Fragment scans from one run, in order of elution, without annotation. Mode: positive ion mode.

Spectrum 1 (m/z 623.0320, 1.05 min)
strong (>30%): 540.006 623.031 477.990 558.016
medium (5-30%): 475.994 393.971 455.987 413.977 415.973 541.010 331.955 289.943 351.962 457.984 395.968 478.986
weak (<5%): 333.951 559.021 269.938 329.956 353.957 373.964 287.948 291.941 290.929 352.947 391.974 125.992

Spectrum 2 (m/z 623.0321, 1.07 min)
strong (>30%): 540.006 623.033 477.990 558.017
medium (5-30%): 475.994 455.988 393.971 413.977 541.010 415.973 331.954 351.960 457.985 353.957 289.944 559.019 478.988
weak (<5%): 373.963 395.967 290.925 333.949 287.949 269.936 247.933 411.979

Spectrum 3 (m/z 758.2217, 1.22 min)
strong (>30%): 299.061 167.058 359.028 239.099 300.062
medium (5-30%): 415.037 225.041 355.070 429.086 301.060 360.024 344.980 240.095 282.055 416.030 281.050 503.107 147.064 285.009 341.018 357.061 227.036 226.048 361.025 356.068 504.116 417.034 505.107

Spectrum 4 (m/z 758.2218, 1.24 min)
strong (>30%): 299.063 359.029 167.056 239.096 355.076 300.061
medium (5-30%): 429.091 415.039 301.057 360.030 344.975 225.041 361.023 430.087 281.052 356.073 416.033 147.068 503.114 343.017 357.064 341.024 417.048 168.059 295.104 226.041 342.016 241.094

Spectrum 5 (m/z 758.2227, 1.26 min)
strong (>30%): 299.063 359.028 239.094 167.054 355.070
medium (5-30%): 300.063 360.027 415.035 225.043 429.089 149.046 240.097 285.006 356.069 281.054 361.032 301.061 344.974 503.109 430.089 416.042 417.031 241.097 373.076 504.107 357.065 622.040 341.020

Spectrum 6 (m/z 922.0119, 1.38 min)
strong (>30%): 922.009
medium (5-30%): 337.092 101.039
weak (<5%): 533.098 315.133 834.045 371.109 299.149 309.177 282.077 644.075 251.079 303.081 237.082 686.010 316.084 185.065 578.970 281.138 297.123 311.107 273.044

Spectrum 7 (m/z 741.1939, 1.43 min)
strong (>30%): 299.062 167.054
medium (5-30%): 359.027 415.038 239.094 300.060 360.033 344.978 281.050 225.043 355.070 622.039 285.020 223.067 283.036 147.062 356.068 301.150 503.121 302.057 357.061 286.010 371.108 241.090 457.163 240.096 226.049 373.066

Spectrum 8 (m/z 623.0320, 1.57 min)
strong (>30%): 540.006 623.032 477.988 558.018
medium (5-30%): 393.971 475.994 455.988 413.978 541.008 415.972 331.954 351.960 289.944 457.985 353.956 287.949
weak (<5%): 478.989 395.965 269.938 291.940 559.020 373.964 333.950 290.928 329.957 352.947 274.932 311.947

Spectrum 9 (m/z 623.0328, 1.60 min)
strong (>30%): 540.007 623.032 477.990 558.018
medium (5-30%): 393.971 475.994 455.988 415.972 413.978 331.954 541.009 351.962 289.944 287.948 457.984 329.958 290.928
weak (<5%): 291.940 353.956 559.021 478.994 333.951 269.937 395.967 352.945

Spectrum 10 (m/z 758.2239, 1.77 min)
strong (>30%): 299.062 239.097 359.028
medium (5-30%): 355.071 415.040 300.062 167.054 240.099 360.026 301.060 429.082 344.979 225.046 281.049 285.006 430.085 341.015 416.036 149.044 303.016 226.047 356.069 282.055 373.088 302.057 223.059 227.039
weak (<5%): 503.095

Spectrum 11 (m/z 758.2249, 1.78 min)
strong (>30%): 299.062 167.055 359.030 355.073 415.039
medium (5-30%): 225.042 300.064 301.060 429.091 360.032 430.089 239.095 240.095 344.979 503.106 281.052 241.097 361.026 147.066 356.074 302.058 221.080 223.064 431.088 345.980 505.093 423.162 313.117

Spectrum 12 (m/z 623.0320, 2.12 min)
strong (>30%): 540.006 623.032 477.990 558.016
medium (5-30%): 393.971 475.993 455.987 413.977 415.973 541.009 331.954 351.961 289.945 457.982
weak (<5%): 373.967 333.950 269.937 559.020 290.928 478.990 291.939 287.949 311.947 395.966

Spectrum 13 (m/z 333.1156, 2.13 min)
strong (>30%): 333.116 275.111
medium (5-30%): 287.108 276.113 181.082 175.112 205.091 173.101 231.095 149.056 157.103 95.053 124.080 108.048 217.086 104.109 118.086 149.095 190.055 103.015 192.108 331.206 136.064 173.073 179.049 109.065 150.969 225.050

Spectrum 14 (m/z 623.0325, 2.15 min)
strong (>30%): 540.006 623.032 477.990 558.017
medium (5-30%): 393.970 475.993 455.987 413.977 415.973 331.954 541.008 351.960 289.944 457.984 478.988 353.956 287.949 395.969 373.964
weak (<5%): 329.956 290.927 291.940 559.018 269.936 333.950 204.975 411.980 352.945

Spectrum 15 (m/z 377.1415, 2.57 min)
strong (>30%): 377.143 319.137
medium (5-30%): 320.140 261.134
weak (<5%): 375.201 179.102 231.056 217.077 175.105 284.081 189.128 185.094 128.076 361.198 149.100 181.088 138.088 155.038 203.048 133.064 331.133 362.196 189.096 262.135 200.146 245.079 125.095 230.114

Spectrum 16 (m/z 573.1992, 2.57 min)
strong (>30%): 295.115 297.130 301.077
medium (5-30%): 293.102 293.138 269.138 294.135 279.122 327.144 296.120 341.164 298.136 295.155
weak (<5%): 299.106 285.155 325.137 270.142 297.093 355.124 313.098 233.122 267.116 255.132 345.156 339.138 249.109 194.081 165.095

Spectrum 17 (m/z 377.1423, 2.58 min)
strong (>30%): 377.143 319.137
medium (5-30%): 181.087 261.131 320.137
weak (<5%): 234.115 177.097 289.147 107.087 171.121 180.065 259.143 189.053 163.075 262.131 175.076 187.112 159.085 207.056 209.126 287.077 255.106 179.109 277.121 283.088 331.142 209.145 277.184

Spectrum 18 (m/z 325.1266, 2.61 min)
strong (>30%): 323.152 325.122 179.081 147.115 95.086 281.126 189.093 210.111 137.059 201.092 215.110 150.100 111.045 147.082 245.114 210.071 307.116 139.120 217.125 193.065 177.090 262.141 219.139 227.118 167.074 96.085 264.129 306.163

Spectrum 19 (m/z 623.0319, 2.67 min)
strong (>30%): 540.007 623.032 477.991 558.015
medium (5-30%): 475.995 393.970 455.987 413.978 415.972 331.954 541.009 289.944 457.985 353.958 351.960
weak (<5%): 373.965 287.949 478.990 269.938 559.021 290.926 125.992

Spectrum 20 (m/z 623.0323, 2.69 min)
strong (>30%): 540.007 623.032 477.990 558.017
medium (5-30%): 475.993 393.970 455.987 415.974 413.977 331.954 541.010 351.960 289.944 287.948
weak (<5%): 457.985 395.964 353.957 329.960 373.964 559.017 291.938 333.949 478.991 269.938 311.948

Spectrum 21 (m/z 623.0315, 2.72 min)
strong (>30%): 623.032 540.006 477.990 558.017
medium (5-30%): 475.994 393.971 455.987 415.972 331.953 413.977 541.008 289.945 351.961 478.987 457.983 269.937
weak (<5%): 353.956 395.966 287.948 373.962 290.930 559.021 291.938 391.976 329.959

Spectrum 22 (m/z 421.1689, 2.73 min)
strong (>30%): 421.168 363.161
medium (5-30%): 305.157 364.168 179.068
weak (<5%): 229.122 163.076 405.190 419.213 201.097 179.089 221.092 137.097 195.051 334.172 419.169 404.174 205.087 147.078 223.092 388.212 263.090 403.197 123.082 215.127 178.092 135.082 141.099

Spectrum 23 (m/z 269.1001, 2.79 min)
strong (>30%): 269.099 145.102 133.101
medium (5-30%): 179.107 131.087 208.098 143.087 109.064 121.101 176.110 119.085 267.122 161.096 191.107 204.104 134.101 251.087 175.074 189.089 191.068 99.079 115.058 224.126 147.079 193.097 135.081 121.067 123.077

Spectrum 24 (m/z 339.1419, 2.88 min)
strong (>30%): 339.141
medium (5-30%): 215.105 187.149 157.102 247.128 161.094 211.145 171.117 321.135 177.092 275.128 163.118 337.133 145.065 131.088 203.107 259.134 173.135 133.102 323.138 229.124 169.101 217.123 121.101 175.112 279.163 147.083 173.096

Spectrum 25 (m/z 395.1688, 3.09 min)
strong (>30%): 395.166
medium (5-30%): 393.151 377.156 243.135 185.134 133.066 335.151 177.093 331.148 351.182 251.121 187.110 379.179 195.069 337.162 109.066 193.087 169.103 175.111 360.178 201.097 223.143 248.140 185.097 273.149 197.077 227.107 297.176

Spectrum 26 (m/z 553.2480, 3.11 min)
strong (>30%): 553.245 495.242
medium (5-30%): 496.241
weak (<5%): 437.234 281.136 311.149 293.143 323.143 497.240 321.130 345.153 353.152 121.100 135.080 221.116 269.139 309.120 121.065 265.117 307.140 393.205 241.121 537.335 325.159 201.086 309.173 265.146 261.104

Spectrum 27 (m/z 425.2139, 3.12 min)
strong (>30%): 425.213 423.198
medium (5-30%): 407.197 423.158 125.095 125.059 166.087 195.108 409.212 257.115 360.173 193.085 223.105 251.125 405.181 179.100 209.083 237.110 187.111 233.087 181.099 219.097 153.092 215.107 367.130 217.123 174.088 175.110

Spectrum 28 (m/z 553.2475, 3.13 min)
strong (>30%): 553.247 495.242
medium (5-30%): 496.244
weak (<5%): 437.242 551.302 265.147 165.092 181.087 238.143 323.144 269.097 217.119 109.066 345.143 251.126 207.104 325.133 326.130 201.093 280.124 293.140 181.120 299.086 209.116 227.104 137.097 283.084 161.099

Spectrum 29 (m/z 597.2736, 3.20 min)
strong (>30%): 597.272
medium (5-30%): 539.265 540.270
weak (<5%): 325.160 311.146 339.179 103.041 595.286 281.139 209.115 595.259 305.141 309.129 205.124 265.138 541.264 295.108 308.157 196.101 136.073 161.057 285.149 251.104 199.092 236.104 237.124 580.275 203.109

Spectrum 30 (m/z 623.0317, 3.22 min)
strong (>30%): 540.005 623.032 477.988 558.017
medium (5-30%): 475.993 455.988 393.970 413.976 415.971 331.953 541.008 289.942 351.960 457.984 269.937 353.954
weak (<5%): 478.992 329.959 287.947 125.992 559.017 395.969 290.928 373.963 333.948 291.939 309.949 311.947

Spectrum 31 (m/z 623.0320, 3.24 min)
strong (>30%): 540.006 623.033 477.989 558.018
medium (5-30%): 475.994 393.973 455.987 415.973 541.007 413.977 331.953 351.959 457.985 289.943 373.963 353.956
weak (<5%): 478.992 559.022 269.938 395.966 329.959 352.946 290.925 287.948 291.938

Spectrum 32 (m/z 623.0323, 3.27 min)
strong (>30%): 540.006 623.032 477.989 558.016
medium (5-30%): 475.993 393.970 455.987 413.977 415.972 331.953 541.009 351.960 289.943 457.983
weak (<5%): 559.021 287.948 395.966 353.956 478.984 291.940 290.927 274.931 329.957 311.949 269.935

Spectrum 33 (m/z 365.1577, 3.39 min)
strong (>30%): 365.159 321.165
medium (5-30%): 173.098 363.176 363.144 165.093 109.065 193.044 249.148 209.131 171.117 135.080 133.100 145.101 195.112 107.085 221.131 177.092 213.126 149.093 349.163 349.199 305.165 179.071 281.121 191.102 257.115 201.126

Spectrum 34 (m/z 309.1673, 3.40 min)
strong (>30%): 309.169
medium (5-30%): 307.152 145.100 135.083 159.117 175.113 193.095 177.088 119.084 107.087 293.149 265.146 227.141 238.089 157.098 200.036 187.107 189.091 221.116 149.065 197.097 199.151 289.146 123.080 195.105 161.103 163.081 183.109

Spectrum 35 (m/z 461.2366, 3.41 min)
strong (>30%): 443.222 415.230 231.084 461.235 399.238 187.108 444.223
medium (5-30%): 147.117 175.113 185.136 173.094 191.109 109.106 271.132 121.064 191.144 149.095 425.219 217.125 203.109 427.247 143.087 171.085 235.149 178.089 171.120 145.099 195.100

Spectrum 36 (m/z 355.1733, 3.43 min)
strong (>30%): 355.173 353.156 353.189
medium (5-30%): 298.143 109.065 205.119 199.109 119.084 307.153 217.120 135.077 193.087 145.102 165.091 173.094 139.073 149.095 201.093 121.100 173.129 143.033 311.187 337.159 177.093 211.113 185.130 201.130 195.117

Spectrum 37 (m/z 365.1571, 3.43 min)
strong (>30%): 365.155 321.168 363.178 147.082 285.146 257.151
medium (5-30%): 159.115 163.075 303.156 239.142 213.130 197.131 215.143 185.128 145.103 249.148 215.106 201.127 157.104 225.126 318.169 322.169 175.075 135.079 165.094 211.112 149.096 363.217

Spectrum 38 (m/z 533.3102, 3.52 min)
strong (>30%): 533.305
medium (5-30%): 515.303 135.081 179.107 291.175 205.125 517.305 171.116 187.109 531.289 243.132 163.077 247.134 125.096 515.237 199.145 173.103 294.145 201.128 147.115 187.148 235.095 239.146 501.318 165.091 245.119 161.133 189.093

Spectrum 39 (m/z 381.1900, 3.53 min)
strong (>30%): 381.188 379.171
medium (5-30%): 187.114 361.158 135.078 213.129 257.153 149.098 289.182 175.111 205.128 364.183 161.095 207.102 199.131 153.091 107.089 121.102 336.176 190.088 197.100 363.183 319.159 201.126 147.078 147.116 119.084 181.087

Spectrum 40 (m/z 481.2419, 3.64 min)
strong (>30%): 481.240 479.233 199.144
medium (5-30%): 185.127 171.150 463.231 461.215 177.089 171.117 151.073 201.127 187.109 135.081 189.131 197.128 147.116 181.086 478.233 175.110 173.133 179.069 193.125 157.101 209.135 195.122 123.080 304.171 149.098

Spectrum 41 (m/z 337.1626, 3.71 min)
strong (>30%): 337.160
medium (5-30%): 145.101 189.126 213.164 275.160 135.084 161.094 277.145 159.081 285.151 171.116 335.146 189.091 211.146 177.055 137.095 203.141 165.094 177.092 197.134 135.117 181.086 149.092 111.081 219.100 265.168 335.187 173.097

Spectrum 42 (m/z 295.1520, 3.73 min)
strong (>30%): 295.152
medium (5-30%): 173.133 189.130 175.146 119.086 187.111 191.139 253.129 156.094 261.185 107.085 95.085 133.100 191.103 199.152 189.095 219.139 237.113 293.130 189.162 193.032 159.082 193.089 153.085 149.094 175.106 151.072 179.029

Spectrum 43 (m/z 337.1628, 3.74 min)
strong (>30%): 337.159
medium (5-30%): 159.116 185.133 335.144 109.067 275.162 189.126 99.044 215.136 137.096 293.174 201.159 149.095 335.180 319.150 277.143 145.099 121.101 203.107 176.120 181.095 107.085 151.078 227.176 211.146 187.148 161.134 185.098

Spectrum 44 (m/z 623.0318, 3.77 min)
strong (>30%): 540.006 623.032 477.990
medium (5-30%): 558.016 393.970 475.992 455.988 413.976 415.972 541.009 331.953 351.961 289.943 457.983 329.957
weak (<5%): 395.969 353.956 269.937 478.985 290.927 333.952 373.962 391.975 309.952 287.949

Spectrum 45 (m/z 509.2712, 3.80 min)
strong (>30%): 509.265 507.253
medium (5-30%): 489.242 191.103 153.089 491.267 236.149 231.136 207.140 145.099 335.178 493.238 491.230 177.092 179.109 199.110 492.271 133.100 213.124 159.081 245.150 215.104 147.113 175.107 207.098 389.211 283.169 149.098

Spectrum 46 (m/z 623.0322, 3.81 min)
strong (>30%): 540.006 623.031 477.989 558.017
medium (5-30%): 393.971 475.993 455.988 413.978 331.954 415.971 541.008 351.960 457.982 289.943 373.962
weak (<5%): 269.936 287.948 353.955 329.956 559.020 333.949 290.928 291.939 478.988 395.966 311.947

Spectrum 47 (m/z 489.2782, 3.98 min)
strong (>30%): 275.111 471.261 145.102 173.097 217.123 187.109 185.132 159.118 211.108 487.261 227.142 183.116 487.299 147.082 163.108 107.087 161.095 365.247 165.096 433.257 443.282 95.087 157.101 236.149 231.139 199.111 177.127
medium (5-30%): 133.102

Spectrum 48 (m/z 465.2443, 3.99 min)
strong (>30%): 463.229 465.238 447.230 133.099 229.121 149.094 185.133
medium (5-30%): 161.098 187.110 135.115 183.113 187.146 179.105 249.110 227.143 201.130 253.189 159.116 137.098 227.104 175.108 209.128 323.199 173.135 253.159 382.244 385.197 143.086

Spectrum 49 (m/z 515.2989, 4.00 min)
strong (>30%): 515.296 159.117 497.288 479.278 215.106 467.279 217.122 201.127 149.096 187.150 255.138 187.112 215.142 175.111 135.081 189.090 173.134
medium (5-30%): 199.151 319.133 469.291 173.094 195.103 241.157 185.133 313.180 133.101 267.175 161.097

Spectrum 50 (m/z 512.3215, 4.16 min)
strong (>30%): 135.082 510.276 144.102 467.282 187.151 159.116 100.077 177.091 509.272 139.110 495.271 173.133 161.095 177.129 183.098 201.129 171.123 121.103 213.126 179.108 199.145 195.101 497.289 493.240 269.140 167.108 125.093 191.106

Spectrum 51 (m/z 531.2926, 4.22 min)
strong (>30%): 177.090 187.113 109.100 529.244 121.102 529.322 173.095 177.128 159.115 451.268 189.127 513.391 145.100 515.269 195.118 175.079 168.070 131.083 119.085 171.115 229.158 135.078 197.134 213.124 147.082 271.167 203.142 187.148

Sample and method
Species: Atta texana
Instrument: maXis
Method: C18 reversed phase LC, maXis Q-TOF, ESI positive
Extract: dichloromethane-methanol (2:1)
Setting: trash location TT
Material: ant trash material
Study: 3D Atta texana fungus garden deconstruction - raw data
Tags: Atta texana, Fungus-growing Atta texana
Accession: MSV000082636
